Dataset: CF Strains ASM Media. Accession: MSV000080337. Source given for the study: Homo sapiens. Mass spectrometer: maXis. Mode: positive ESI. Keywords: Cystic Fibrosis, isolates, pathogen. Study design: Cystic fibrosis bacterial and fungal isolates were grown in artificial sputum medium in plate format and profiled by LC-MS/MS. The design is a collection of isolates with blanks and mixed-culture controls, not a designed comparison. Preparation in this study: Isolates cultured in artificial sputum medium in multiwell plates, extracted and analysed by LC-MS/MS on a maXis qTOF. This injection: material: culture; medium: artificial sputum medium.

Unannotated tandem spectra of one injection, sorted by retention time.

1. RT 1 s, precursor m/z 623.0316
|| mass/charge || int ||
|| 191.968 || 123 ||
|| 289.942 || 221 ||
|| 291.940 || 120 ||
|| 351.967 || 129 ||
|| 353.966 || 107 ||
|| 393.977 || 232 ||
|| 395.958 || 114 ||
|| 455.983 || 232 ||
|| 475.998 || 191 ||
|| 476.995 || 112 ||
|| 477.995 || 320 ||
|| 540.003 || 915 ||
|| 558.014 || 324 ||
|| 623.034 || 999 ||

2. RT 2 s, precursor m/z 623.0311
|| mass/charge || int ||
|| 311.961 || 202 ||
|| 331.953 || 177 ||
|| 332.925 || 131 ||
|| 351.953 || 125 ||
|| 373.978 || 134 ||
|| 393.970 || 254 ||
|| 413.978 || 153 ||
|| 415.970 || 358 ||
|| 457.987 || 123 ||
|| 477.990 || 564 ||
|| 540.006 || 999 ||
|| 540.998 || 121 ||
|| 558.012 || 584 ||
|| 623.030 || 870 ||

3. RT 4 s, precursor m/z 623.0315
|| mass/charge || int ||
|| 331.951 || 135 ||
|| 332.937 || 161 ||
|| 351.968 || 154 ||
|| 356.952 || 222 ||
|| 413.977 || 188 ||
|| 415.971 || 167 ||
|| 417.956 || 145 ||
|| 477.992 || 323 ||
|| 478.996 || 129 ||
|| 494.002 || 128 ||
|| 540.002 || 999 ||
|| 541.013 || 129 ||
|| 558.022 || 323 ||
|| 623.031 || 599 ||

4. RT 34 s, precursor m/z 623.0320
|| mass/charge || int ||
|| 308.946 || 144 ||
|| 327.968 || 160 ||
|| 332.940 || 156 ||
|| 390.956 || 150 ||
|| 393.974 || 144 ||
|| 413.976 || 291 ||
|| 455.993 || 210 ||
|| 457.983 || 173 ||
|| 475.993 || 356 ||
|| 477.988 || 454 ||
|| 540.008 || 855 ||
|| 541.004 || 179 ||
|| 558.018 || 412 ||
|| 623.030 || 999 ||

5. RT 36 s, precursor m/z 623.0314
|| mass/charge || int ||
|| 227.993 || 166 ||
|| 311.944 || 173 ||
|| 329.951 || 180 ||
|| 351.956 || 206 ||
|| 393.976 || 208 ||
|| 413.982 || 166 ||
|| 415.966 || 206 ||
|| 475.997 || 315 ||
|| 477.988 || 471 ||
|| 540.011 || 775 ||
|| 541.012 || 357 ||
|| 558.011 || 473 ||
|| 620.748 || 226 ||
|| 623.031 || 999 ||

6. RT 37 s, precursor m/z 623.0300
|| mass/charge || int ||
|| 125.993 || 166 ||
|| 204.974 || 169 ||
|| 271.167 || 118 ||
|| 289.921 || 115 ||
|| 333.946 || 178 ||
|| 354.946 || 130 ||
|| 393.969 || 137 ||
|| 417.014 || 115 ||
|| 475.994 || 178 ||
|| 477.990 || 342 ||
|| 540.004 || 999 ||
|| 558.010 || 318 ||
|| 592.722 || 116 ||
|| 623.029 || 879 ||

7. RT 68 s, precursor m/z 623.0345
|| mass/charge || int ||
|| 234.991 || 119 ||
|| 285.946 || 115 ||
|| 311.002 || 122 ||
|| 350.965 || 130 ||
|| 353.956 || 166 ||
|| 391.971 || 151 ||
|| 415.969 || 146 ||
|| 455.988 || 176 ||
|| 477.990 || 207 ||
|| 478.990 || 148 ||
|| 540.008 || 999 ||
|| 540.124 || 122 ||
|| 558.016 || 408 ||
|| 623.030 || 804 ||

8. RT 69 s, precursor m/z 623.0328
|| mass/charge || int ||
|| 269.931 || 240 ||
|| 329.963 || 261 ||
|| 331.954 || 427 ||
|| 352.941 || 192 ||
|| 393.969 || 342 ||
|| 414.016 || 194 ||
|| 455.989 || 285 ||
|| 457.980 || 167 ||
|| 477.994 || 223 ||
|| 478.982 || 190 ||
|| 540.004 || 999 ||
|| 541.004 || 363 ||
|| 558.015 || 430 ||
|| 623.033 || 923 ||

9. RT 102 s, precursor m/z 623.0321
|| mass/charge || int ||
|| 176.075 || 103 ||
|| 331.948 || 175 ||
|| 393.973 || 169 ||
|| 413.970 || 113 ||
|| 415.976 || 178 ||
|| 434.959 || 102 ||
|| 455.992 || 174 ||
|| 456.996 || 123 ||
|| 475.996 || 177 ||
|| 476.992 || 121 ||
|| 477.991 || 268 ||
|| 540.004 || 755 ||
|| 558.028 || 126 ||
|| 623.033 || 999 ||

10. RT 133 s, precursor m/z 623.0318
|| mass/charge || int ||
|| 259.985 || 199 ||
|| 292.938 || 202 ||
|| 331.947 || 209 ||
|| 353.958 || 233 ||
|| 393.974 || 469 ||
|| 413.988 || 231 ||
|| 455.987 || 418 ||
|| 457.990 || 229 ||
|| 476.000 || 299 ||
|| 477.990 || 494 ||
|| 540.008 || 734 ||
|| 541.019 || 216 ||
|| 558.020 || 418 ||
|| 623.030 || 999 ||

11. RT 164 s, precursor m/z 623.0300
|| mass/charge || int ||
|| 267.933 || 170 ||
|| 285.953 || 134 ||
|| 289.950 || 162 ||
|| 331.953 || 162 ||
|| 353.947 || 144 ||
|| 393.967 || 190 ||
|| 395.970 || 184 ||
|| 413.973 || 381 ||
|| 435.988 || 146 ||
|| 455.992 || 180 ||
|| 475.993 || 193 ||
|| 540.007 || 462 ||
|| 558.015 || 245 ||
|| 623.039 || 999 ||

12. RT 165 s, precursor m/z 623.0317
|| mass/charge || int ||
|| 176.091 || 339 ||
|| 194.081 || 325 ||
|| 272.938 || 293 ||
|| 354.950 || 321 ||
|| 393.971 || 316 ||
|| 409.136 || 293 ||
|| 414.963 || 358 ||
|| 451.768 || 367 ||
|| 455.995 || 554 ||
|| 457.998 || 394 ||
|| 477.996 || 504 ||
|| 540.009 || 944 ||
|| 541.003 || 431 ||
|| 623.037 || 999 ||

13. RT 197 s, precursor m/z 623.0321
|| mass/charge || int ||
|| 168.009 || 177 ||
|| 183.152 || 198 ||
|| 213.090 || 224 ||
|| 252.956 || 171 ||
|| 373.962 || 206 ||
|| 415.974 || 219 ||
|| 475.991 || 422 ||
|| 477.985 || 525 ||
|| 478.989 || 206 ||
|| 540.003 || 999 ||
|| 541.002 || 192 ||
|| 558.008 || 609 ||
|| 620.337 || 203 ||
|| 623.033 || 815 ||

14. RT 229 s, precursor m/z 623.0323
|| mass/charge || int ||
|| 105.990 || 139 ||
|| 143.117 || 187 ||
|| 171.112 || 210 ||
|| 263.102 || 165 ||
|| 320.125 || 198 ||
|| 393.970 || 271 ||
|| 405.216 || 234 ||
|| 415.977 || 232 ||
|| 455.993 || 158 ||
|| 477.991 || 369 ||
|| 539.842 || 140 ||
|| 540.007 || 664 ||
|| 558.014 || 321 ||
|| 623.032 || 999 ||

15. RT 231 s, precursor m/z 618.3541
|| mass/charge || int ||
|| 193.995 || 311 ||
|| 199.184 || 256 ||
|| 216.911 || 273 ||
|| 227.078 || 294 ||
|| 227.176 || 260 ||
|| 267.110 || 264 ||
|| 269.997 || 285 ||
|| 393.975 || 541 ||
|| 405.218 || 357 ||
|| 415.970 || 298 ||
|| 455.989 || 390 ||
|| 477.988 || 558 ||
|| 540.005 || 999 ||
|| 558.022 || 403 ||

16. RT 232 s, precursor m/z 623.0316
|| mass/charge || int ||
|| 125.993 || 137 ||
|| 306.317 || 156 ||
|| 331.957 || 300 ||
|| 353.958 || 150 ||
|| 392.179 || 196 ||
|| 393.970 || 226 ||
|| 413.979 || 175 ||
|| 415.975 || 228 ||
|| 475.995 || 247 ||
|| 477.997 || 486 ||
|| 526.517 || 152 ||
|| 534.424 || 139 ||
|| 540.008 || 764 ||
|| 623.031 || 999 ||

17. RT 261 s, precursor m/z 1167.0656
|| mass/charge || int ||
|| 224.096 || 133 ||
|| 246.064 || 999 ||
|| 247.069 || 165 ||
|| 251.129 || 133 ||
|| 313.871 || 119 ||
|| 469.170 || 124 ||
|| 534.990 || 119 ||
|| 623.499 || 122 ||
|| 690.035 || 117 ||
|| 828.256 || 142 ||
|| 939.976 || 135 ||
|| 943.988 || 142 ||
|| 945.873 || 126 ||
|| 960.263 || 110 ||

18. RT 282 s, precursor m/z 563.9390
|| mass/charge || int ||
|| 137.023 || 340 ||
|| 146.025 || 143 ||
|| 194.083 || 161 ||
|| 267.985 || 152 ||
|| 271.986 || 220 ||
|| 273.984 || 211 ||
|| 275.984 || 190 ||
|| 286.178 || 150 ||
|| 293.970 || 999 ||
|| 294.971 || 161 ||
|| 295.967 || 340 ||
|| 311.975 || 193 ||
|| 327.989 || 159 ||
|| 368.064 || 146 ||

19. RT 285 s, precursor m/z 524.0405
|| mass/charge || int ||
|| 113.992 || 157 ||
|| 219.080 || 160 ||
|| 263.081 || 269 ||
|| 273.063 || 180 ||
|| 301.060 || 356 ||
|| 319.074 || 201 ||
|| 321.089 || 157 ||
|| 329.055 || 285 ||
|| 330.054 || 278 ||
|| 361.043 || 162 ||
|| 361.076 || 762 ||
|| 371.064 || 219 ||
|| 389.075 || 999 ||
|| 390.082 || 324 ||

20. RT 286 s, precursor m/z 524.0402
|| mass/charge || int ||
|| 233.073 || 123 ||
|| 257.070 || 75 ||
|| 261.063 || 118 ||
|| 273.062 || 170 ||
|| 293.091 || 139 ||
|| 294.098 || 65 ||
|| 301.059 || 141 ||
|| 319.068 || 203 ||
|| 347.063 || 134 ||
|| 361.083 || 288 ||
|| 389.078 || 999 ||
|| 390.082 || 185 ||
|| 407.084 || 177 ||
|| 408.091 || 77 ||

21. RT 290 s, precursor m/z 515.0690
|| mass/charge || int ||
|| 97.083 || 152 ||
|| 207.066 || 131 ||
|| 225.078 || 194 ||
|| 226.064 || 144 ||
|| 243.099 || 155 ||
|| 247.051 || 126 ||
|| 269.031 || 999 ||
|| 270.028 || 152 ||
|| 270.055 || 131 ||
|| 293.212 || 289 ||
|| 293.236 || 129 ||
|| 390.980 || 134 ||
|| 438.998 || 142 ||
|| 515.068 || 142 ||

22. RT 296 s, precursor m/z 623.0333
|| mass/charge || int ||
|| 102.995 || 299 ||
|| 248.935 || 295 ||
|| 265.968 || 299 ||
|| 267.943 || 312 ||
|| 331.949 || 482 ||
|| 393.966 || 440 ||
|| 413.972 || 290 ||
|| 476.000 || 465 ||
|| 476.085 || 286 ||
|| 477.989 || 393 ||
|| 540.008 || 999 ||
|| 558.014 || 739 ||
|| 608.506 || 316 ||
|| 623.031 || 960 ||

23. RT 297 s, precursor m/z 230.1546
|| mass/charge || int ||
|| 129.075 || 112 ||
|| 130.067 || 111 ||
|| 135.058 || 109 ||
|| 156.080 || 112 ||
|| 157.080 || 97 ||
|| 159.067 || 999 ||
|| 159.102 || 112 ||
|| 160.073 || 111 ||
|| 161.086 || 112 ||
|| 172.076 || 97 ||
|| 173.080 || 235 ||
|| 184.074 || 494 ||
|| 185.082 || 314 ||
|| 230.157 || 357 ||

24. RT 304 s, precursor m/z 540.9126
|| mass/charge || int ||
|| 153.001 || 166 ||
|| 200.954 || 174 ||
|| 202.952 || 287 ||
|| 210.070 || 418 ||
|| 211.069 || 214 ||
|| 352.948 || 662 ||
|| 353.951 || 368 ||
|| 354.947 || 835 ||
|| 356.947 || 236 ||
|| 379.032 || 999 ||
|| 380.035 || 234 ||
|| 381.031 || 940 ||
|| 446.933 || 178 ||
|| 540.918 || 360 ||

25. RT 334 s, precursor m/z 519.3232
|| mass/charge || int ||
|| 114.099 || 112 ||
|| 180.006 || 88 ||
|| 205.114 || 105 ||
|| 214.118 || 126 ||
|| 260.163 || 999 ||
|| 271.285 || 79 ||
|| 275.287 || 85 ||
|| 312.963 || 102 ||
|| 335.211 || 83 ||
|| 390.158 || 82 ||
|| 409.169 || 102 ||
|| 411.899 || 79 ||
|| 432.152 || 86 ||
|| 486.143 || 104 ||

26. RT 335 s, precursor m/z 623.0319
|| mass/charge || int ||
|| 266.138 || 146 ||
|| 274.948 || 197 ||
|| 348.051 || 151 ||
|| 393.973 || 366 ||
|| 415.963 || 278 ||
|| 456.066 || 166 ||
|| 475.995 || 200 ||
|| 477.981 || 351 ||
|| 508.887 || 151 ||
|| 540.005 || 704 ||
|| 541.011 || 212 ||
|| 558.016 || 171 ||
|| 621.421 || 999 ||
|| 623.032 || 950 ||

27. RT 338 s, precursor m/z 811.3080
|| mass/charge || int ||
|| 148.837 || 30 ||
|| 409.159 || 61 ||
|| 410.158 || 59 ||
|| 411.169 || 37 ||
|| 422.859 || 28 ||
|| 424.213 || 38 ||
|| 425.136 || 999 ||
|| 426.139 || 280 ||
|| 427.134 || 183 ||
|| 427.232 || 34 ||
|| 559.921 || 33 ||
|| 635.002 || 29 ||
|| 638.036 || 28 ||
|| 794.549 || 29 ||

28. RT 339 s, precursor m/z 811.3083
|| mass/charge || int ||
|| 265.009 || 32 ||
|| 332.943 || 29 ||
|| 409.163 || 35 ||
|| 410.164 || 45 ||
|| 425.136 || 999 ||
|| 425.242 || 30 ||
|| 426.140 || 253 ||
|| 427.135 || 118 ||
|| 428.144 || 36 ||
|| 428.412 || 52 ||
|| 429.932 || 27 ||
|| 473.144 || 28 ||
|| 529.106 || 29 ||
|| 530.996 || 28 ||

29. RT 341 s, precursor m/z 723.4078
|| mass/charge || int ||
|| 105.071 || 59 ||
|| 173.008 || 56 ||
|| 212.927 || 67 ||
|| 298.989 || 58 ||
|| 303.048 || 62 ||
|| 329.882 || 61 ||
|| 335.095 || 113 ||
|| 339.212 || 62 ||
|| 356.233 || 87 ||
|| 409.162 || 999 ||
|| 409.297 || 60 ||
|| 410.164 || 275 ||
|| 411.170 || 89 ||
|| 690.411 || 64 ||

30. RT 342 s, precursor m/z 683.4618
|| mass/charge || int ||
|| 175.059 || 92 ||
|| 280.265 || 489 ||
|| 281.261 || 199 ||
|| 282.160 || 86 ||
|| 295.272 || 125 ||
|| 297.290 || 999 ||
|| 298.294 || 162 ||
|| 299.292 || 132 ||
|| 359.014 || 119 ||
|| 409.158 || 236 ||
|| 457.468 || 98 ||
|| 465.106 || 83 ||
|| 514.752 || 90 ||
|| 622.036 || 89 ||

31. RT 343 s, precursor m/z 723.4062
|| mass/charge || int ||
|| 200.897 || 123 ||
|| 266.114 || 99 ||
|| 335.100 || 176 ||
|| 337.201 || 116 ||
|| 340.299 || 140 ||
|| 364.238 || 125 ||
|| 370.991 || 123 ||
|| 409.162 || 999 ||
|| 410.160 || 214 ||
|| 422.211 || 106 ||
|| 473.966 || 127 ||
|| 570.237 || 138 ||
|| 597.110 || 123 ||
|| 644.021 || 155 ||

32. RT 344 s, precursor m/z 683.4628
|| mass/charge || int ||
|| 50.960 || 92 ||
|| 105.072 || 92 ||
|| 160.834 || 135 ||
|| 242.965 || 89 ||
|| 280.267 || 317 ||
|| 281.265 || 234 ||
|| 297.289 || 999 ||
|| 298.294 || 233 ||
|| 409.164 || 572 ||
|| 409.212 || 123 ||
|| 409.921 || 91 ||
|| 518.919 || 99 ||
|| 553.062 || 89 ||
|| 591.170 || 86 ||

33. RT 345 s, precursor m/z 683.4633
|| mass/charge || int ||
|| 109.101 || 107 ||
|| 168.187 || 136 ||
|| 270.193 || 113 ||
|| 280.264 || 373 ||
|| 295.282 || 96 ||
|| 297.044 || 136 ||
|| 297.292 || 999 ||
|| 298.296 || 275 ||
|| 299.302 || 138 ||
|| 403.000 || 107 ||
|| 409.167 || 398 ||
|| 410.164 || 107 ||
|| 541.914 || 113 ||
|| 622.042 || 145 ||

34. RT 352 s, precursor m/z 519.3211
|| mass/charge || int ||
|| 131.002 || 91 ||
|| 146.055 || 67 ||
|| 187.040 || 64 ||
|| 231.092 || 81 ||
|| 254.134 || 66 ||
|| 258.183 || 685 ||
|| 259.187 || 336 ||
|| 259.242 || 79 ||
|| 260.165 || 999 ||
|| 261.169 || 234 ||
|| 279.007 || 79 ||
|| 348.679 || 94 ||
|| 371.254 || 71 ||
|| 467.278 || 69 ||

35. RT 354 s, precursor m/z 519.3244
|| mass/charge || int ||
|| 133.970 || 92 ||
|| 147.068 || 81 ||
|| 230.766 || 97 ||
|| 234.133 || 108 ||
|| 249.161 || 106 ||
|| 258.183 || 280 ||
|| 259.186 || 105 ||
|| 260.163 || 999 ||
|| 261.165 || 299 ||
|| 261.205 || 100 ||
|| 262.172 || 128 ||
|| 273.184 || 103 ||
|| 276.926 || 86 ||
|| 334.873 || 94 ||

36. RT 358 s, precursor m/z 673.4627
|| mass/charge || int ||
|| 191.143 || 75 ||
|| 203.151 || 71 ||
|| 317.211 || 77 ||
|| 319.225 || 109 ||
|| 339.190 || 71 ||
|| 341.206 || 781 ||
|| 342.208 || 106 ||
|| 342.214 || 116 ||
|| 347.162 || 84 ||
|| 359.217 || 999 ||
|| 360.225 || 264 ||
|| 360.265 || 74 ||
|| 395.991 || 74 ||
|| 637.425 || 84 ||

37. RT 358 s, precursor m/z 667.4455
|| mass/charge || int ||
|| 169.119 || 109 ||
|| 333.187 || 116 ||
|| 335.190 || 459 ||
|| 349.161 || 109 ||
|| 351.201 || 165 ||
|| 352.209 || 999 ||
|| 353.203 || 361 ||
|| 354.205 || 107 ||
|| 355.205 || 123 ||
|| 371.216 || 473 ||
|| 569.739 || 111 ||
|| 591.011 || 107 ||
|| 631.425 || 549 ||
|| 633.423 || 136 ||

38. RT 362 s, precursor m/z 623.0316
|| mass/charge || int ||
|| 254.927 || 209 ||
|| 269.935 || 283 ||
|| 351.966 || 241 ||
|| 393.969 || 388 ||
|| 414.955 || 249 ||
|| 457.982 || 255 ||
|| 475.992 || 272 ||
|| 477.140 || 263 ||
|| 477.984 || 427 ||
|| 478.974 || 311 ||
|| 534.562 || 212 ||
|| 540.006 || 999 ||
|| 540.094 || 272 ||
|| 623.031 || 875 ||

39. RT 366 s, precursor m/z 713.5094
|| mass/charge || int ||
|| 280.262 || 25 ||
|| 282.279 || 160 ||
|| 283.284 || 31 ||
|| 297.289 || 58 ||
|| 299.307 || 999 ||
|| 300.309 || 161 ||

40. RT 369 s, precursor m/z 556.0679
|| mass/charge || int ||
|| 191.081 || 105 ||
|| 231.027 || 222 ||
|| 249.042 || 147 ||
|| 301.059 || 199 ||
|| 318.064 || 109 ||
|| 319.065 || 95 ||
|| 329.055 || 107 ||
|| 347.061 || 100 ||
|| 361.082 || 242 ||
|| 362.086 || 162 ||
|| 421.103 || 999 ||
|| 422.104 || 371 ||
|| 423.112 || 103 ||
|| 437.190 || 201 ||

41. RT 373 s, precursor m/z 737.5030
|| mass/charge || int ||
|| 175.130 || 72 ||
|| 184.072 || 76 ||
|| 320.173 || 95 ||
|| 323.305 || 445 ||
|| 324.310 || 121 ||
|| 325.318 || 114 ||
|| 413.118 || 64 ||
|| 437.192 || 999 ||
|| 437.272 || 64 ||
|| 438.197 || 410 ||
|| 438.294 || 74 ||
|| 439.201 || 115 ||
|| 519.131 || 72 ||
|| 737.496 || 395 ||

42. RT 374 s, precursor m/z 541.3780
|| mass/charge || int ||
|| 270.186 || 920 ||
|| 271.188 || 242 ||
|| 272.201 || 999 ||
|| 273.204 || 144 ||

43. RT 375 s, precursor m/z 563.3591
|| mass/charge || int ||
|| 49.897 || 135 ||
|| 149.027 || 153 ||
|| 196.002 || 149 ||
|| 287.946 || 133 ||
|| 292.167 || 999 ||
|| 292.280 || 144 ||
|| 293.173 || 277 ||
|| 294.180 || 716 ||
|| 295.181 || 223 ||
|| 320.186 || 135 ||
|| 321.188 || 196 ||
|| 334.007 || 133 ||
|| 347.052 || 130 ||
|| 405.073 || 155 ||

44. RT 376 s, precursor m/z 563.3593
|| mass/charge || int ||
|| 93.894 || 123 ||
|| 272.198 || 311 ||
|| 273.202 || 236 ||
|| 275.096 || 154 ||
|| 292.164 || 457 ||
|| 293.172 || 210 ||
|| 294.180 || 999 ||
|| 294.247 || 132 ||
|| 295.187 || 346 ||
|| 297.194 || 245 ||
|| 298.027 || 154 ||
|| 312.191 || 201 ||
|| 312.224 || 146 ||
|| 427.154 || 123 ||

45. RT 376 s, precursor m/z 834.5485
|| mass/charge || int ||
|| 162.981 || 45 ||
|| 184.075 || 54 ||
|| 225.025 || 50 ||
|| 272.201 || 94 ||
|| 288.192 || 52 ||
|| 289.206 || 43 ||
|| 292.167 || 294 ||
|| 293.174 || 128 ||
|| 294.184 || 999 ||
|| 294.234 || 51 ||
|| 295.187 || 185 ||
|| 312.202 || 65 ||
|| 563.357 || 79 ||
|| 565.378 || 73 ||

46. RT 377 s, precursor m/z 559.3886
|| mass/charge || int ||
|| 149.026 || 193 ||
|| 167.034 || 85 ||
|| 182.079 || 87 ||
|| 227.003 || 81 ||
|| 270.186 || 286 ||
|| 271.188 || 101 ||
|| 272.200 || 999 ||
|| 273.205 || 207 ||
|| 288.196 || 827 ||
|| 289.199 || 188 ||
|| 292.166 || 144 ||
|| 294.193 || 104 ||
|| 361.079 || 84 ||
|| 421.105 || 160 ||

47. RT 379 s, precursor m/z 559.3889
|| mass/charge || int ||
|| 121.062 || 91 ||
|| 149.035 || 110 ||
|| 195.151 || 97 ||
|| 265.249 || 101 ||
|| 270.184 || 493 ||
|| 271.189 || 101 ||
|| 272.201 || 999 ||
|| 273.203 || 148 ||
|| 278.188 || 118 ||
|| 288.197 || 879 ||
|| 289.200 || 150 ||
|| 292.168 || 121 ||
|| 362.113 || 109 ||
|| 421.333 || 109 ||

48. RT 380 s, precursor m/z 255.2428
|| mass/charge || int ||
|| 104.057 || 72 ||
|| 133.120 || 73 ||
|| 134.059 || 84 ||
|| 146.062 || 135 ||
|| 147.067 || 71 ||
|| 159.071 || 77 ||
|| 164.026 || 82 ||
|| 174.056 || 144 ||
|| 175.065 || 255 ||
|| 175.098 || 98 ||
|| 179.074 || 94 ||
|| 186.056 || 999 ||
|| 188.075 || 88 ||
|| 204.883 || 73 ||

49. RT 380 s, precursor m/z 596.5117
|| mass/charge || int ||
|| 188.145 || 119 ||
|| 209.093 || 119 ||
|| 219.077 || 113 ||
|| 270.183 || 431 ||
|| 271.203 || 121 ||
|| 272.202 || 999 ||
|| 273.203 || 213 ||
|| 308.296 || 295 ||
|| 311.176 || 146 ||
|| 323.173 || 105 ||
|| 324.138 || 117 ||
|| 325.323 || 222 ||
|| 356.123 || 137 ||
|| 447.075 || 133 ||

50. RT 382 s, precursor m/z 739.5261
|| mass/charge || int ||
|| 129.170 || 119 ||
|| 164.003 || 116 ||
|| 176.992 || 97 ||
|| 325.322 || 999 ||
|| 326.329 || 364 ||
|| 357.949 || 114 ||
|| 413.256 || 107 ||
|| 433.170 || 112 ||
|| 444.991 || 109 ||
|| 455.018 || 131 ||
|| 476.896 || 102 ||
|| 500.145 || 104 ||
|| 586.881 || 104 ||
|| 601.529 || 95 ||

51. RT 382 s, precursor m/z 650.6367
|| mass/charge || int ||
|| 115.080 || 76 ||
|| 125.133 || 75 ||
|| 175.109 || 78 ||
|| 270.179 || 68 ||
|| 308.296 || 276 ||
|| 309.291 || 68 ||
|| 310.976 || 65 ||
|| 325.321 || 999 ||
|| 325.378 || 69 ||
|| 326.325 || 228 ||
|| 337.994 || 68 ||
|| 409.933 || 64 ||
|| 507.946 || 75 ||
|| 552.078 || 68 ||

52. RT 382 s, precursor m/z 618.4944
|| mass/charge || int ||
|| 157.100 || 351 ||
|| 213.026 || 378 ||
|| 246.928 || 373 ||
|| 276.886 || 373 ||
|| 308.298 || 497 ||
|| 347.298 || 880 ||
|| 393.964 || 356 ||
|| 438.298 || 389 ||
|| 455.992 || 421 ||
|| 475.989 || 448 ||
|| 477.994 || 589 ||
|| 481.147 || 367 ||
|| 520.047 || 427 ||
|| 540.014 || 999 ||

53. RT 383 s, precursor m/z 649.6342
|| mass/charge || int ||
|| 192.007 || 122 ||
|| 252.125 || 101 ||
|| 262.143 || 112 ||
|| 294.851 || 94 ||
|| 300.769 || 105 ||
|| 308.294 || 454 ||
|| 309.298 || 109 ||
|| 325.320 || 999 ||
|| 326.326 || 612 ||
|| 337.218 || 98 ||
|| 348.300 || 162 ||
|| 480.671 || 123 ||
|| 531.084 || 97 ||
|| 646.336 || 144 ||

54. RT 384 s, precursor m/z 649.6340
|| mass/charge || int ||
|| 82.027 || 69 ||
|| 217.154 || 71 ||
|| 254.872 || 73 ||
|| 260.156 || 101 ||
|| 308.299 || 159 ||
|| 324.235 || 64 ||
|| 325.319 || 999 ||
|| 326.326 || 132 ||
|| 338.930 || 63 ||
|| 350.001 || 66 ||
|| 413.878 || 73 ||
|| 458.110 || 67 ||
|| 504.248 || 65 ||
|| 517.624 || 69 ||

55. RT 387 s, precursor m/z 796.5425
|| mass/charge || int ||
|| 117.086 || 177 ||
|| 117.119 || 208 ||
|| 177.114 || 184 ||
|| 223.064 || 194 ||
|| 286.164 || 198 ||
|| 405.129 || 205 ||
|| 435.116 || 198 ||
|| 560.826 || 265 ||
|| 599.079 || 173 ||
|| 604.551 || 191 ||
|| 685.083 || 191 ||
|| 731.736 || 191 ||
|| 735.759 || 215 ||
|| 796.540 || 999 ||

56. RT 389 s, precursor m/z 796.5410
|| mass/charge || int ||
|| 140.066 || 394 ||
|| 169.018 || 569 ||
|| 173.081 || 394 ||
|| 177.058 || 500 ||
|| 309.302 || 412 ||
|| 335.105 || 578 ||
|| 345.047 || 490 ||
|| 396.858 || 490 ||
|| 437.196 || 569 ||
|| 515.081 || 456 ||
|| 655.574 || 534 ||
|| 705.456 || 482 ||
|| 759.625 || 490 ||
|| 796.544 || 999 ||

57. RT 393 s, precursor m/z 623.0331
|| mass/charge || int ||
|| 168.010 || 248 ||
|| 204.972 || 325 ||
|| 296.202 || 540 ||
|| 298.216 || 248 ||
|| 325.330 || 390 ||
|| 331.947 || 272 ||
|| 413.981 || 414 ||
|| 455.986 || 337 ||
|| 475.997 || 272 ||
|| 477.985 || 739 ||
|| 478.982 || 410 ||
|| 540.008 || 524 ||
|| 558.014 || 662 ||
|| 623.033 || 999 ||

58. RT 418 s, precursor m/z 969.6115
|| mass/charge || int ||
|| 126.134 || 100 ||
|| 171.133 || 92 ||
|| 172.138 || 110 ||
|| 319.223 || 93 ||
|| 359.273 || 87 ||
|| 381.257 || 88 ||
|| 451.307 || 115 ||
|| 559.254 || 92 ||
|| 672.426 || 92 ||
|| 673.380 || 999 ||
|| 673.937 || 95 ||
|| 674.378 || 575 ||
|| 675.378 || 266 ||
|| 905.086 || 92 ||

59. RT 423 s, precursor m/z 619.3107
|| mass/charge || int ||
|| 177.109 || 375 ||
|| 206.971 || 291 ||
|| 310.310 || 291 ||
|| 319.226 || 999 ||
|| 320.229 || 549 ||
|| 328.339 || 358 ||
|| 360.133 || 312 ||
|| 393.968 || 325 ||
|| 450.472 || 275 ||
|| 475.990 || 350 ||
|| 477.988 || 366 ||
|| 540.009 || 366 ||
|| 558.011 || 379 ||
|| 619.310 || 508 ||

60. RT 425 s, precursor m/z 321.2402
|| mass/charge || int ||
|| 159.070 || 224 ||
|| 161.129 || 103 ||
|| 167.083 || 125 ||
|| 172.073 || 144 ||
|| 184.076 || 166 ||
|| 193.030 || 110 ||
|| 196.075 || 207 ||
|| 198.091 || 207 ||
|| 199.101 || 161 ||
|| 204.067 || 116 ||
|| 210.091 || 999 ||
|| 211.098 || 308 ||
|| 212.101 || 114 ||
|| 286.871 || 112 ||

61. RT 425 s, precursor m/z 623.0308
|| mass/charge || int ||
|| 300.231 || 274 ||
|| 310.312 || 277 ||
|| 352.945 || 219 ||
|| 393.981 || 216 ||
|| 413.975 || 241 ||
|| 444.257 || 257 ||
|| 455.990 || 288 ||
|| 477.991 || 418 ||
|| 540.011 || 725 ||
|| 541.013 || 346 ||
|| 558.010 || 443 ||
|| 559.011 || 274 ||
|| 602.041 || 255 ||
|| 623.036 || 999 ||

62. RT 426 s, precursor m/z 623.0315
|| mass/charge || int ||
|| 164.911 || 183 ||
|| 216.124 || 189 ||
|| 247.929 || 172 ||
|| 310.306 || 186 ||
|| 342.217 || 180 ||
|| 363.063 || 200 ||
|| 371.302 || 222 ||
|| 415.972 || 228 ||
|| 477.989 || 369 ||
|| 540.006 || 999 ||
|| 541.013 || 186 ||
|| 579.182 || 197 ||
|| 621.399 || 216 ||
|| 623.031 || 885 ||

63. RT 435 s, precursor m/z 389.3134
|| mass/charge || int ||
|| 95.086 || 105 ||
|| 137.124 || 110 ||
|| 140.025 || 124 ||
|| 141.006 || 108 ||
|| 149.024 || 95 ||
|| 158.971 || 89 ||
|| 168.114 || 91 ||
|| 232.166 || 91 ||
|| 269.164 || 130 ||
|| 283.085 || 130 ||
|| 308.303 || 108 ||
|| 376.251 || 120 ||
|| 387.195 || 93 ||
|| 389.314 || 999 ||

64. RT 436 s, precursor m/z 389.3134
|| mass/charge || int ||
|| 95.084 || 78 ||
|| 98.921 || 89 ||
|| 137.096 || 99 ||
|| 138.131 || 66 ||
|| 142.977 || 70 ||
|| 149.015 || 66 ||
|| 184.996 || 89 ||
|| 225.052 || 72 ||
|| 253.111 || 83 ||
|| 256.065 || 77 ||
|| 266.812 || 118 ||
|| 317.201 || 67 ||
|| 369.316 || 67 ||
|| 389.313 || 999 ||

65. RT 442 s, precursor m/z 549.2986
|| mass/charge || int ||
|| 104.996 || 102 ||
|| 116.992 || 71 ||
|| 137.131 || 65 ||
|| 179.037 || 72 ||
|| 207.083 || 61 ||
|| 233.114 || 239 ||
|| 248.252 || 70 ||
|| 379.169 || 999 ||
|| 380.173 || 232 ||
|| 381.178 || 62 ||
|| 382.186 || 67 ||
|| 397.301 || 61 ||
|| 481.142 || 61 ||
|| 547.373 || 58 ||

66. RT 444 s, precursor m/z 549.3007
|| mass/charge || int ||
|| 104.991 || 193 ||
|| 119.084 || 116 ||
|| 138.136 || 98 ||
|| 149.015 || 113 ||
|| 178.128 || 105 ||
|| 233.112 || 298 ||
|| 233.163 || 125 ||
|| 250.181 || 100 ||
|| 319.221 || 131 ||
|| 379.169 || 999 ||
|| 380.174 || 127 ||
|| 400.227 || 111 ||
|| 465.260 || 116 ||
|| 549.299 || 120 ||

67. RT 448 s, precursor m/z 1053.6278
|| mass/charge || int ||
|| 160.028 || 75 ||
|| 379.170 || 89 ||
|| 399.194 || 58 ||
|| 413.268 || 68 ||
|| 416.247 || 59 ||
|| 428.878 || 53 ||
|| 499.350 || 55 ||
|| 508.184 || 62 ||
|| 527.314 || 68 ||
|| 546.357 || 93 ||
|| 549.302 || 999 ||
|| 550.303 || 390 ||
|| 551.303 || 114 ||
|| 563.285 || 69 ||

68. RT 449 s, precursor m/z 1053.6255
|| mass/charge || int ||
|| 87.043 || 109 ||
|| 249.130 || 77 ||
|| 325.224 || 74 ||
|| 455.309 || 92 ||
|| 527.310 || 74 ||
|| 546.353 || 68 ||
|| 549.299 || 999 ||
|| 550.304 || 246 ||
|| 551.299 || 120 ||
|| 553.347 || 82 ||
|| 578.240 || 77 ||
|| 674.402 || 70 ||
|| 725.561 || 73 ||
|| 902.684 || 73 ||

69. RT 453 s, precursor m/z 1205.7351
|| mass/charge || int ||
|| 171.133 || 61 ||
|| 189.154 || 42 ||
|| 369.286 || 65 ||
|| 369.310 || 39 ||
|| 387.312 || 86 ||
|| 388.311 || 56 ||
|| 527.317 || 396 ||
|| 527.379 || 48 ||
|| 528.322 || 83 ||
|| 529.326 || 77 ||
|| 701.407 || 999 ||
|| 702.411 || 521 ||
|| 702.484 || 40 ||
|| 703.414 || 106 ||

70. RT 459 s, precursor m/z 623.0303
|| mass/charge || int ||
|| 109.103 || 332 ||
|| 149.065 || 197 ||
|| 163.152 || 234 ||
|| 171.138 || 188 ||
|| 288.935 || 188 ||
|| 331.954 || 304 ||
|| 351.971 || 227 ||
|| 395.967 || 384 ||
|| 455.990 || 332 ||
|| 475.990 || 246 ||
|| 540.000 || 999 ||
|| 541.017 || 224 ||
|| 558.010 || 277 ||
|| 623.032 || 808 ||

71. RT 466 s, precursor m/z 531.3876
|| mass/charge || int ||
|| 95.088 || 168 ||
|| 137.130 || 134 ||
|| 164.926 || 138 ||
|| 165.130 || 159 ||
|| 179.143 || 227 ||
|| 181.154 || 220 ||
|| 182.168 || 134 ||
|| 199.190 || 152 ||
|| 259.124 || 143 ||
|| 301.141 || 138 ||
|| 309.201 || 159 ||
|| 403.223 || 125 ||
|| 471.261 || 140 ||
|| 531.386 || 999 ||

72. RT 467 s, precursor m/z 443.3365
|| mass/charge || int ||
|| 159.029 || 99 ||
|| 161.023 || 133 ||
|| 162.095 || 85 ||
|| 184.067 || 111 ||
|| 188.091 || 97 ||
|| 210.066 || 111 ||
|| 227.126 || 113 ||
|| 283.263 || 218 ||
|| 284.268 || 111 ||
|| 284.302 || 111 ||
|| 311.305 || 105 ||
|| 348.175 || 101 ||
|| 440.407 || 91 ||
|| 443.332 || 999 ||

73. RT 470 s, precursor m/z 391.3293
|| mass/charge || int ||
|| 114.094 || 128 ||
|| 120.045 || 68 ||
|| 137.138 || 108 ||
|| 149.025 || 200 ||
|| 150.023 || 103 ||
|| 180.954 || 82 ||
|| 192.213 || 65 ||
|| 213.073 || 57 ||
|| 264.266 || 77 ||
|| 373.246 || 94 ||
|| 389.258 || 74 ||
|| 391.331 || 999 ||

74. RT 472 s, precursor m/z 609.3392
|| mass/charge || int ||
|| 98.998 || 125 ||
|| 114.088 || 150 ||
|| 149.024 || 120 ||
|| 261.172 || 120 ||
|| 310.320 || 145 ||
|| 321.264 || 120 ||
|| 325.284 || 116 ||
|| 365.085 || 136 ||
|| 379.171 || 284 ||
|| 396.248 || 111 ||
|| 433.104 || 141 ||
|| 508.977 || 141 ||
|| 607.330 || 154 ||
|| 609.339 || 999 ||

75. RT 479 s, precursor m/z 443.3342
|| mass/charge || int ||
|| 90.977 || 90 ||
|| 102.087 || 93 ||
|| 105.071 || 95 ||
|| 118.089 || 109 ||
|| 122.020 || 91 ||
|| 129.059 || 102 ||
|| 157.102 || 105 ||
|| 173.105 || 104 ||
|| 184.950 || 104 ||
|| 191.052 || 116 ||
|| 365.445 || 97 ||
|| 372.168 || 98 ||
|| 441.421 || 98 ||
|| 443.336 || 999 ||

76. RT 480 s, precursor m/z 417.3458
|| mass/charge || int ||
|| 110.102 || 124 ||
|| 210.138 || 140 ||
|| 213.087 || 131 ||
|| 222.961 || 142 ||
|| 222.984 || 118 ||
|| 242.024 || 107 ||
|| 287.033 || 124 ||
|| 287.235 || 113 ||
|| 307.027 || 127 ||
|| 310.930 || 135 ||
|| 320.999 || 173 ||
|| 348.304 || 122 ||
|| 371.252 || 113 ||
|| 417.341 || 999 ||

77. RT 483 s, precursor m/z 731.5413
|| mass/charge || int ||
|| 97.107 || 41 ||
|| 111.127 || 42 ||
|| 169.049 || 40 ||
|| 184.075 || 304 ||
|| 221.145 || 42 ||
|| 305.215 || 40 ||
|| 314.999 || 33 ||
|| 369.240 || 34 ||
|| 374.042 || 34 ||
|| 376.283 || 36 ||
|| 377.268 || 999 ||
|| 378.269 || 299 ||
|| 381.271 || 59 ||
|| 435.313 || 51 ||

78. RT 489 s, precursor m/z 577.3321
|| mass/charge || int ||
|| 104.992 || 265 ||
|| 149.019 || 92 ||
|| 167.031 || 63 ||
|| 184.073 || 67 ||
|| 185.079 || 65 ||
|| 233.115 || 115 ||
|| 242.287 || 63 ||
|| 379.170 || 999 ||
|| 379.803 || 66 ||
|| 380.176 || 385 ||
|| 407.201 || 316 ||
|| 408.206 || 146 ||
|| 409.213 || 87 ||
|| 577.329 || 87 ||

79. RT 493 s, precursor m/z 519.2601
|| mass/charge || int ||
|| 119.087 || 86 ||
|| 124.909 || 100 ||
|| 138.915 || 103 ||
|| 251.047 || 147 ||
|| 269.246 || 88 ||
|| 298.330 || 86 ||
|| 299.192 || 105 ||
|| 363.188 || 91 ||
|| 455.888 || 95 ||
|| 459.281 || 93 ||
|| 516.314 || 86 ||
|| 517.346 || 95 ||
|| 517.439 || 114 ||
|| 519.262 || 999 ||

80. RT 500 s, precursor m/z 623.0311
|| mass/charge || int ||
|| 133.085 || 308 ||
|| 175.022 || 308 ||
|| 242.978 || 351 ||
|| 264.272 || 332 ||
|| 268.001 || 322 ||
|| 289.940 || 469 ||
|| 331.947 || 317 ||
|| 394.012 || 313 ||
|| 415.975 || 412 ||
|| 455.971 || 317 ||
|| 457.906 || 313 ||
|| 477.998 || 317 ||
|| 540.006 || 999 ||
|| 623.033 || 943 ||

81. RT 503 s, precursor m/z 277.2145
|| mass/charge || int ||
|| 80.060 || 165 ||
|| 91.053 || 116 ||
|| 146.058 || 305 ||
|| 148.067 || 133 ||
|| 162.090 || 142 ||
|| 163.063 || 151 ||
|| 174.053 || 137 ||
|| 175.063 || 999 ||
|| 176.067 || 123 ||
|| 189.082 || 235 ||
|| 192.098 || 126 ||
|| 202.091 || 161 ||
|| 203.091 || 149 ||
|| 275.187 || 144 ||

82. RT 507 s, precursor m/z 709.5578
|| mass/charge || int ||
|| 141.067 || 25 ||
|| 163.149 || 28 ||
|| 181.164 || 26 ||
|| 184.071 || 53 ||
|| 307.926 || 25 ||
|| 339.248 || 26 ||
|| 351.254 || 36 ||
|| 353.267 || 989 ||
|| 354.270 || 263 ||
|| 355.265 || 35 ||
|| 379.282 || 999 ||
|| 380.286 || 222 ||
|| 381.288 || 64 ||
|| 382.291 || 32 ||

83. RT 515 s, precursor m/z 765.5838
|| mass/charge || int ||
|| 87.045 || 31 ||
|| 93.086 || 35 ||
|| 184.077 || 107 ||
|| 185.077 || 40 ||
|| 197.133 || 34 ||
|| 211.137 || 33 ||
|| 224.131 || 31 ||
|| 272.977 || 29 ||
|| 277.180 || 33 ||
|| 379.282 || 48 ||
|| 409.292 || 999 ||
|| 410.296 || 216 ||
|| 411.297 || 61 ||
|| 762.492 || 40 ||

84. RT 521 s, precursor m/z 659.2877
|| mass/charge || int ||
|| 192.972 || 115 ||
|| 195.001 || 123 ||
|| 264.266 || 142 ||
|| 267.273 || 119 ||
|| 277.138 || 113 ||
|| 303.904 || 111 ||
|| 307.121 || 109 ||
|| 320.239 || 113 ||
|| 521.508 || 123 ||
|| 527.203 || 121 ||
|| 551.335 || 115 ||
|| 603.521 || 117 ||
|| 639.336 || 203 ||
|| 659.291 || 999 ||

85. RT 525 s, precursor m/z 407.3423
|| mass/charge || int ||
|| 79.017 || 88 ||
|| 97.103 || 104 ||
|| 125.004 || 86 ||
|| 150.060 || 94 ||
|| 150.135 || 85 ||
|| 184.075 || 999 ||
|| 185.077 || 93 ||
|| 201.988 || 85 ||
|| 264.272 || 405 ||
|| 265.271 || 93 ||
|| 331.314 || 91 ||
|| 405.165 || 89 ||
|| 405.295 || 137 ||
|| 407.342 || 670 ||

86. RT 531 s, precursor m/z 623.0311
|| mass/charge || int ||
|| 139.035 || 357 ||
|| 175.132 || 357 ||
|| 252.287 || 340 ||
|| 264.268 || 692 ||
|| 296.848 || 367 ||
|| 333.962 || 357 ||
|| 413.988 || 373 ||
|| 415.967 || 486 ||
|| 455.977 || 357 ||
|| 477.988 || 357 ||
|| 540.003 || 945 ||
|| 541.015 || 864 ||
|| 558.094 || 346 ||
|| 623.034 || 999 ||

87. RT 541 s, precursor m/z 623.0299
|| mass/charge || int ||
|| 122.110 || 254 ||
|| 206.968 || 275 ||
|| 211.102 || 240 ||
|| 252.264 || 247 ||
|| 264.267 || 418 ||
|| 332.969 || 237 ||
|| 393.958 || 251 ||
|| 395.969 || 275 ||
|| 430.286 || 244 ||
|| 458.323 || 258 ||
|| 476.011 || 226 ||
|| 477.991 || 470 ||
|| 540.004 || 919 ||
|| 623.032 || 999 ||

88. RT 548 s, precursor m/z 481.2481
|| mass/charge || int ||
|| 105.069 || 114 ||
|| 107.086 || 122 ||
|| 127.093 || 135 ||
|| 155.024 || 141 ||
|| 180.020 || 112 ||
|| 191.110 || 126 ||
|| 195.171 || 114 ||
|| 275.072 || 184 ||
|| 276.929 || 120 ||
|| 294.251 || 124 ||
|| 309.267 || 114 ||
|| 423.073 || 118 ||
|| 425.194 || 155 ||
|| 481.248 || 999 ||

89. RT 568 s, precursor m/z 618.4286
|| mass/charge || int ||
|| 87.042 || 934 ||
|| 115.075 || 739 ||
|| 117.097 || 684 ||
|| 177.122 || 847 ||
|| 188.112 || 630 ||
|| 203.130 || 619 ||
|| 244.293 || 663 ||
|| 264.271 || 999 ||
|| 280.970 || 728 ||
|| 341.919 || 619 ||
|| 381.296 || 912 ||
|| 504.342 || 749 ||
|| 599.162 || 651 ||
|| 615.575 || 966 ||

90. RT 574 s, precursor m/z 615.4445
|| mass/charge || int ||
|| 131.034 || 113 ||
|| 133.089 || 122 ||
|| 149.172 || 126 ||
|| 175.133 || 152 ||
|| 189.172 || 145 ||
|| 217.102 || 128 ||
|| 248.127 || 137 ||
|| 311.295 || 130 ||
|| 324.163 || 143 ||
|| 425.304 || 113 ||
|| 476.910 || 154 ||
|| 613.332 || 117 ||
|| 613.436 || 209 ||
|| 615.447 || 999 ||

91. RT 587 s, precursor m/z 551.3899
|| mass/charge || int ||
|| 95.090 || 130 ||
|| 121.099 || 141 ||
|| 252.271 || 144 ||
|| 264.269 || 609 ||
|| 278.240 || 196 ||
|| 278.280 || 151 ||
|| 335.216 || 178 ||
|| 353.224 || 169 ||
|| 363.253 || 175 ||
|| 381.259 || 493 ||
|| 382.264 || 210 ||
|| 493.344 || 142 ||
|| 548.545 || 125 ||
|| 551.391 || 999 ||
